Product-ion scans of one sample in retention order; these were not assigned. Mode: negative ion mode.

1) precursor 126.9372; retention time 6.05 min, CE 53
52.044 (345)
57.942 (421)
82.947 (428)
91.972 (1000)
91.977 (749)
108.906 (427)

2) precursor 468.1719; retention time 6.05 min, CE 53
87.009 (984)
91.972 (1000)
91.977 (712)
335.321 (762)
385.747 (738)
389.040 (780)

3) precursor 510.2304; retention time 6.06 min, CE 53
52.941 (496)
79.958 (710)
89.968 (538)
91.972 (1000)
91.977 (876)
210.194 (690)

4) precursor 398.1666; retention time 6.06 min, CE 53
91.972 (743)
91.977 (1000)
160.921 (782)
203.871 (581)
244.220 (752)
332.330 (671)
348.930 (621)

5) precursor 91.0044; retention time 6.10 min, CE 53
64.051 (938)
70.958 (957)
84.931 (1000)

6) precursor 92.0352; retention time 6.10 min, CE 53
55.486 (128)
92.035 (1000)

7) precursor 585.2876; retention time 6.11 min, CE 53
59.014 (1000)
87.940 (501)
91.973 (714)
188.902 (555)
201.979 (559)
302.073 (593)

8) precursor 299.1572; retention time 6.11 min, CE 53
57.002 (762)
73.100 (696)
91.975 (1000)
113.931 (750)

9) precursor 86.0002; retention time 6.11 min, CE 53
64.767 (147)
78.367 (135)
83.414 (133)
86.000 (1000)

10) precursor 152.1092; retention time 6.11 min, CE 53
52.521 (449)
53.370 (471)
54.698 (516)
66.047 (511)
82.346 (610)
84.863 (566)
84.868 (528)
109.054 (1000)

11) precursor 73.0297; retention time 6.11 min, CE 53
50.042 (211)
50.683 (214)
73.030 (1000)

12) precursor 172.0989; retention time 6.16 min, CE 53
50.032 (80)
71.014 (173)
91.977 (111)
110.099 (1000)
114.990 (97)
115.078 (799)
172.099 (239)

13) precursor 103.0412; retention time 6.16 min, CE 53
55.996 (210)
57.034 (952)
59.014 (708)
91.086 (243)
103.041 (1000)

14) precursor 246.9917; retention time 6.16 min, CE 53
79.958 (83)
91.972 (121)
91.977 (66)
93.036 (82)
95.051 (53)
108.023 (55)
122.039 (96)
123.047 (1000)
174.156 (57)
224.749 (52)
246.992 (142)

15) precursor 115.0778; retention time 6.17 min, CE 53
63.346 (955)
81.921 (1000)
89.081 (905)
91.973 (969)
92.676 (892)
93.689 (917)

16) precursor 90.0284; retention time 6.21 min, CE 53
60.153 (29)
78.901 (30)
90.028 (1000)

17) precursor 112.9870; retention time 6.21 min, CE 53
50.835 (49)
64.684 (65)
68.996 (1000)
77.515 (64)
81.838 (79)
88.467 (80)
91.974 (94)
94.322 (77)

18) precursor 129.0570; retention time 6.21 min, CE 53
66.332 (644)
66.676 (589)
84.944 (969)
91.976 (1000)
101.121 (731)

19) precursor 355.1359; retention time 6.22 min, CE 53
53.121 (313)
58.392 (302)
61.988 (1000)
64.643 (307)
101.319 (377)
113.615 (327)
125.519 (370)
126.581 (356)
135.471 (359)
176.088 (416)
218.593 (358)
331.664 (348)

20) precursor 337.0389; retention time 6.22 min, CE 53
91.056 (331)
121.031 (454)
135.047 (1000)
216.132 (259)
337.037 (672)

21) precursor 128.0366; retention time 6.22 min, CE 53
59.767 (373)
63.450 (363)
80.141 (410)
81.608 (435)
122.575 (467)
128.037 (1000)

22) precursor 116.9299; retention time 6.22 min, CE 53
73.030 (841)
91.975 (228)
99.927 (1000)
116.930 (802)

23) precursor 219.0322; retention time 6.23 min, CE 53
50.037 (275)
101.006 (1000)
107.872 (340)
120.097 (351)
219.032 (882)

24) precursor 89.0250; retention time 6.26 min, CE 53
71.014 (27)
87.009 (21)
89.025 (1000)

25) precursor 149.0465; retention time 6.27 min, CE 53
75.009 (447)
89.025 (1000)
91.975 (353)
94.868 (296)
112.045 (275)
149.046 (910)

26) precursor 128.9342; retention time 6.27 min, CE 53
51.830 (814)
63.967 (1000)
93.992 (845)
120.541 (975)

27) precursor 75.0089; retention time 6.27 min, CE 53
52.285 (156)
53.695 (183)
56.620 (141)
75.009 (1000)

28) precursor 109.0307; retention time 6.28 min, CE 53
54.518 (295)
57.693 (367)
57.895 (387)
61.715 (331)
65.235 (336)
89.501 (343)
91.977 (354)
109.031 (1000)

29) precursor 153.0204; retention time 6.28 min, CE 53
68.980 (125)
108.023 (368)
109.031 (1000)
129.945 (114)
153.021 (220)

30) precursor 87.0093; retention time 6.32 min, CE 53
54.356 (107)
55.632 (115)
57.258 (106)
87.009 (1000)

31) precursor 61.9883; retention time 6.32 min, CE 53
61.988 (1000)

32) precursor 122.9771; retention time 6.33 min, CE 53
58.016 (78)
65.997 (96)
79.958 (1000)
94.982 (128)
122.977 (319)

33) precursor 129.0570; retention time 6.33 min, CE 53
88.041 (1000)
89.944 (173)
91.973 (187)
93.984 (172)

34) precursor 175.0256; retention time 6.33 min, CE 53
50.589 (547)
55.022 (533)
69.517 (504)
91.975 (1000)

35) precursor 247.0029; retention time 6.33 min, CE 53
109.018 (330)
123.046 (520)
157.808 (373)
167.047 (1000)
179.801 (341)
247.005 (408)

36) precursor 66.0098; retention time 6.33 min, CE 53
51.535 (33)
51.864 (33)
54.415 (42)
56.320 (40)
60.404 (42)
66.010 (1000)

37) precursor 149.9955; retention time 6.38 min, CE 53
53.278 (420)
55.170 (391)
59.424 (419)
64.765 (416)
64.964 (374)
68.731 (391)
106.006 (571)
149.996 (1000)

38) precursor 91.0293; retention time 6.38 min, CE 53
50.591 (250)
57.205 (184)
57.364 (182)
58.492 (210)
91.030 (1000)

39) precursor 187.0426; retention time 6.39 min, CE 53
100.125 (144)
107.122 (155)
115.022 (1000)
187.043 (936)

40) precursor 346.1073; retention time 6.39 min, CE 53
91.974 (1000)
190.054 (575)
240.213 (625)
316.095 (608)
331.104 (576)
346.107 (776)

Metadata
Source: Rattus norvegicus
Instrument: Thermo Q Exactive Orbitrap
Treatment: fluoxetine
Dose: 15 mg/kg/day
Material: serum
Time: 3 weeks treatment
Health: control (group housed)
Sample: group: Control
Study: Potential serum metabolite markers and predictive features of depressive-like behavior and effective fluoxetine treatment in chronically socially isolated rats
